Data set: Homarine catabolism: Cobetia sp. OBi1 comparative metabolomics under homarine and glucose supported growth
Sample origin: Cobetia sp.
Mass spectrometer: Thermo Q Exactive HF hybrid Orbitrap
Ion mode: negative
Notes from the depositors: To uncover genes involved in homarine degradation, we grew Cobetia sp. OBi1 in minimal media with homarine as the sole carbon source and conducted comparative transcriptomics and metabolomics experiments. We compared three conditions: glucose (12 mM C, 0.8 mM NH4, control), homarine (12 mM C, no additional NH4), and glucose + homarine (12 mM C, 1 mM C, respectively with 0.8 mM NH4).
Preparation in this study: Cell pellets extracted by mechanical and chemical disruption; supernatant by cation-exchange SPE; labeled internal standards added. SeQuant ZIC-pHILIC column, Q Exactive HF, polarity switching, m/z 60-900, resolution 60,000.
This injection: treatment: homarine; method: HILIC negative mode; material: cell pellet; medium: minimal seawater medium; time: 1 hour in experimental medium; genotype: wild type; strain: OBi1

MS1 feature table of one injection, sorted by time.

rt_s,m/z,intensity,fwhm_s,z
392,121.051,1.6e5,10,-
392,212.130,4.7e4,28,-
392,116.024,4.7e4,8,-
393,339.904,1.8e5,90,-
393,128.993,7.8e4,38,-
394,145.051,2.5e5,10,-
394,116.933,2.5e5,69,-
394,163.062,1.4e5,10,-
394,171.067,1.4e5,9,-
394,157.051,1.2e5,10,-
394,95.983,8.5e4,27,-
394,173.082,6.7e4,9,-
394,162.078,5.7e4,12,-
394,119.060,4.2e4,7,-
394,184.062,4.0e4,12,-
394,161.082,3.8e4,7,-
394,94.997,3.6e4,17,-
394,160.051,3.2e4,11,-
394,108.986,3.2e4,28,-
394,170.081,3.2e4,37,-
395,127.896,4.9e4,12,-
395,378.941,3.6e4,38,-
395,332.884,3.2e4,29,-
396,124.990,1.2e5,35,-
396,125.899,7.4e4,51,-
396,79.956,4.1e4,53,-
396,61.036,3.4e4,16,-
396,98.035,3.2e4,20,-
396,84.027,3.1e4,16,-
397,61.002,1.3e5,5,-
398,300.963,9.4e4,32,-
398,129.001,4.1e4,18,-
398,198.954,3.5e4,39,-
400,68.013,2.0e5,5,-
400,163.062,1.3e5,3,-
400,103.014,3.0e4,32,-
402,123.901,1.7e5,100,-
403,226.083,6.7e4,20,-
403,94.963,4.1e4,30,-
404,276.932,3.1e4,25,-
406,130.086,2.5e5,24,-
407,93.033,2.7e5,6,-
409,61.998,9.9e4,5,-
410,61.005,4.0e4,12,-
410,165.040,3.1e4,15,-
411,107.933,5.2e4,103,-
412,145.051,2.0e5,7,-
412,120.056,1.8e5,7,-
412,107.043,1.6e5,6,-
412,105.045,1.3e5,5,-
412,131.035,1.3e5,5,-
412,118.040,1.0e5,8,-
412,159.067,9.7e4,8,-
412,171.067,8.9e4,7,-
412,157.051,8.5e4,8,-
412,90.009,6.5e4,6,-
412,177.077,5.8e4,11,-
412,108.055,5.2e4,7,-
412,108.019,4.6e4,4,-
412,116.024,4.4e4,8,-
412,161.082,3.8e4,8,-
412,98.955,3.0e4,22,-
413,121.051,1.4e5,5,-
413,133.051,1.2e5,4,-
413,163.062,9.7e4,5,-
413,135.066,4.9e4,9,-
413,116.034,3.4e4,34,-
414,168.049,7.2e4,94,-
414,234.932,4.7e4,34,-
415,332.884,4.4e4,33,-
415,101.034,3.1e4,47,-
416,117.927,5.7e4,80,-
416,215.032,3.3e4,61,-
417,143.034,5.9e4,52,-
420,194.905,2.2e5,71,-
420,310.902,2.2e5,48,1
420,272.883,4.1e4,42,-
420,366.035,3.6e4,50,-
420,370.869,3.3e4,36,-
421,78.966,7.4e4,198,-
421,234.921,3.5e4,53,-
422,188.092,5.4e4,130,-
423,115.033,1.3e5,16,-
424,148.043,1.2e5,26,-
424,292.891,1.1e5,49,-
424,174.961,6.3e4,42,-
424,178.040,5.7e4,32,-
424,134.972,3.9e4,46,-
424,243.018,3.2e4,8,-
425,210.059,2.8e5,20,-
425,194.939,1.7e5,55,-
425,93.019,9.2e4,13,-
425,61.017,8.8e4,21,-
425,212.131,7.0e4,20,-
425,212.876,5.9e4,18,-
425,336.898,5.8e4,71,-
425,325.028,3.6e4,24,-
425,170.081,3.1e4,19,-
426,170.996,7.4e4,47,-
426,208.934,6.9e4,48,-
427,65.013,2.5e5,5,-
427,66.008,7.8e4,11,-
427,68.024,7.1e4,15,-
427,156.943,5.7e4,25,-
427,108.019,5.0e4,9,-
427,560.875,4.1e4,23,-
427,84.019,4.0e4,26,-
427,227.057,3.5e4,14,-
428,167.057,9.2e4,118,-
428,309.083,7.0e4,20,-
428,233.924,5.9e4,21,-
428,61.009,3.6e4,28,-
428,286.912,3.3e4,55,-
429,131.083,2.6e5,22,-
429,174.954,1.9e5,67,-
429,165.018,1.0e5,75,-
429,313.931,8.4e4,49,-
429,125.899,7.6e4,28,-
429,120.030,3.9e4,17,-
429,99.044,3.6e4,24,-
429,292.192,3.6e4,12,-
429,206.046,3.3e4,43,-
430,95.975,1.4e5,76,-
430,61.036,5.5e4,19,-
430,195.905,4.1e4,53,-
430,152.034,3.3e4,39,-
431,235.953,2.6e5,41,-
431,71.013,1.6e5,91,-
431,215.082,3.3e4,22,-
431,135.035,3.0e4,23,-
432,145.051,1.9e5,4,-
432,113.034,1.6e5,240,-
432,130.040,1.4e5,4,-
432,131.035,1.1e5,4,-
432,108.055,7.0e4,10,-
432,212.016,6.8e4,18,-
432,175.062,6.4e4,12,-
432,177.077,6.3e4,9,-
432,173.082,6.2e4,9,-
432,134.071,5.0e4,8,-
432,210.931,4.3e4,15,-
432,173.046,4.1e4,18,-
432,127.050,3.9e4,9,-
432,149.046,3.2e4,13,-
433,242.052,6.1e4,48,-
433,61.027,4.3e4,5,-
434,155.946,8.8e4,49,-
434,164.034,5.0e4,35,-
435,401.106,9.8e4,23,-
435,346.872,3.2e4,7,-
436,102.055,2.0e5,510,-
436,179.055,5.8e4,47,-
437,113.023,1.1e5,118,-
437,103.998,4.3e4,24,-
437,227.083,3.9e4,14,-
438,399.099,4.4e4,38,-
438,96.984,2.1e5,265,-
438,116.933,1.9e5,7,-
438,114.018,8.5e4,15,-
438,178.996,8.1e4,16,-
438,186.078,6.8e4,5,-
439,132.056,2.3e5,9,-
439,145.051,1.8e5,6,-
439,121.051,9.4e4,5,-
439,131.035,7.8e4,5,-
439,147.067,6.8e4,10,-
439,138.066,6.8e4,7,-
439,240.997,5.4e4,16,-
439,227.081,4.8e4,40,-
439,162.066,4.6e4,5,-
439,93.019,4.3e4,10,-
439,146.071,3.7e4,15,-
439,146.096,3.5e4,20,-
439,112.039,3.4e4,10,-
440,82.029,2.0e5,6,-
440,76.987,1.2e5,6,-
440,65.997,9.4e4,9,-
440,94.996,4.6e4,77,-
441,94.037,3.0e4,25,-
442,408.838,4.8e4,10,-
442,88.987,4.2e4,22,-
443,410.836,5.4e4,8,-
444,212.019,5.7e4,8,-
447,65.013,2.8e5,4,-
447,92.024,2.0e5,6,-
447,68.013,1.7e5,6,-
447,81.045,1.3e5,6,-
447,136.051,1.3e5,14,-
447,124.050,1.0e5,8,-
447,107.024,1.0e5,6,-
447,121.051,9.4e4,9,-
447,122.035,9.2e4,7,-
447,159.066,8.8e4,4,-
447,108.019,7.1e4,3,-
447,189.077,6.4e4,8,-
447,103.014,3.9e4,33,-
447,107.037,3.4e4,16,-
447,172.062,3.3e4,15,-
448,203.082,2.4e5,19,-
448,171.847,1.3e5,53,-
